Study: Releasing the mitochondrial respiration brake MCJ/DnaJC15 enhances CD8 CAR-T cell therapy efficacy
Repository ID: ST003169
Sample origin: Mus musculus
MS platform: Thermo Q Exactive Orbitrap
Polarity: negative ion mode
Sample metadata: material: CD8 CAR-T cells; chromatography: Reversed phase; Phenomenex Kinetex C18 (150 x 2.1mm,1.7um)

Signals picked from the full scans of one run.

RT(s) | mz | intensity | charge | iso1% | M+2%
229 | 241.181 | 5.9e4 | - | - | -
229 | 844.535 | 5.5e5 | 1 | 51 | 14
229 | 664.383 | 4.5e5 | 1 | 34 | -
229 | 130.087 | 2.0e5 | - | - | -
229 | 351.231 | 1.8e5 | - | - | -
229 | 690.399 | 1.2e5 | - | - | -
229 | 706.430 | 1.1e5 | - | - | -
229 | 696.410 | 1.1e5 | - | - | -
229 | 540.331 | 1.0e5 | - | - | -
229 | 868.535 | 9.6e4 | 1 | 63 | -
229 | 624.316 | 8.9e4 | - | - | -
229 | 746.426 | 8.5e4 | - | - | -
229 | 676.383 | 8.4e4 | - | - | -
229 | 116.072 | 7.4e4 | - | - | -
229 | 688.383 | 6.4e4 | - | - | -
229 | 714.435 | 5.9e4 | - | - | -
229 | 843.522 | 5.0e4 | - | - | -
229 | 133.014 | 3.2e5 | - | - | -
229 | 257.176 | 2.7e5 | - | - | -
229 | 554.346 | 2.1e5 | 1 | 32 | -
229 | 704.415 | 1.3e5 | 1 | 42 | -
229 | 164.072 | 1.3e5 | - | - | -
229 | 692.415 | 1.1e5 | 1 | 39 | -
229 | 710.425 | 9.4e4 | - | - | -
229 | 592.362 | 5.1e4 | - | - | -
229 | 594.342 | 4.1e5 | 1 | 30 | -
229 | 171.139 | 2.4e5 | - | - | -
229 | 622.373 | 1.2e5 | - | - | -
229 | 158.893 | 1.1e5 | - | - | -
229 | 668.379 | 9.4e4 | 1 | 37 | -
229 | 123.902 | 8.3e4 | - | - | -
229 | 664.420 | 8.3e4 | 1 | 46 | -
229 | 620.357 | 7.6e4 | - | - | -
229 | 826.524 | 7.5e4 | 1 | 52 | -
229 | 640.347 | 6.0e4 | - | - | -
229 | 221.067 | 5.6e4 | - | - | -
229 | 648.389 | 5.4e4 | - | - | -
230 | 88.988 | 3.0e5 | - | - | -
230 | 271.228 | 1.4e5 | - | - | -
230 | 702.399 | 1.3e5 | - | - | -
230 | 842.519 | 1.2e5 | - | - | -
230 | 147.030 | 1.1e5 | - | - | -
230 | 181.014 | 7.2e4 | - | - | -
230 | 758.426 | 6.5e4 | - | - | -
230 | 760.441 | 5.8e4 | - | - | -
230 | 198.897 | 3.2e5 | - | - | -
230 | 636.389 | 2.4e5 | 1 | 41 | -
230 | 178.957 | 1.5e5 | - | - | -
230 | 634.373 | 1.4e5 | 1 | 36 | -
230 | 346.056 | 7.0e4 | - | - | -
230 | 199.897 | 5.6e4 | - | - | -
230 | 175.025 | 5.3e4 | - | - | -
230 | 269.212 | 1.1e5 | - | - | -
230 | 654.363 | 9.7e4 | 1 | 41 | -
230 | 687.408 | 8.2e4 | - | - | -
230 | 185.155 | 8.0e4 | - | - | -
230 | 584.357 | 7.6e4 | 1 | 55 | -
230 | 416.814 | 5.0e4 | - | - | -
231 | 200.893 | 4.5e5 | - | - | -
231 | 278.870 | 1.9e5 | 1 | 17 | -
231 | 240.077 | 9.5e4 | - | - | -
231 | 201.893 | 8.3e4 | - | - | -
231 | 292.899 | 5.6e4 | - | - | -
231 | 98.972 | 4.6e5 | - | - | -
231 | 238.912 | 2.1e5 | - | - | -
231 | 236.916 | 1.8e5 | - | - | -
231 | 102.976 | 1.7e5 | - | - | -
231 | 181.010 | 1.6e5 | - | - | -
231 | 180.941 | 1.5e5 | - | - | -
231 | 318.885 | 1.0e5 | - | - | -
231 | 356.847 | 7.7e4 | - | - | -
231 | 158.993 | 7.0e4 | - | - | -
231 | 290.903 | 5.8e4 | - | - | -
231 | 426.022 | 5.7e5 | 1 | 12 | -
231 | 122.970 | 3.8e5 | - | - | -
231 | 178.945 | 3.7e5 | - | - | -
231 | 686.404 | 2.1e5 | - | - | -
231 | 277.874 | 1.6e5 | - | - | -
231 | 176.949 | 1.5e5 | - | - | -
231 | 111.009 | 9.1e4 | - | - | -
231 | 156.997 | 7.4e4 | - | - | -
231 | 299.044 | 5.0e4 | - | - | -
231 | 240.908 | 1.2e5 | - | - | -
231 | 524.278 | 1.1e5 | - | - | -
231 | 354.852 | 1.0e5 | - | - | -
231 | 726.436 | 8.0e4 | 1 | 43 | -
231 | 320.880 | 7.6e4 | - | - | -
231 | 241.217 | 5.3e4 | - | - | -
231 | 310.855 | 5.2e4 | - | - | -
232 | 505.989 | 5.2e5 | - | - | -
232 | 258.917 | 7.6e4 | - | - | -
232 | 196.976 | 1.8e5 | - | - | -
232 | 199.170 | 1.2e5 | - | - | -
232 | 312.856 | 7.2e4 | - | - | -
232 | 274.879 | 6.6e4 | - | - | -
232 | 130.931 | 5.8e4 | - | - | -
232 | 352.856 | 5.8e4 | - | - | -
232 | 442.017 | 5.1e4 | - | - | -
232 | 254.900 | 5.0e4 | - | - | -
232 | 198.893 | 5.0e4 | - | - | -
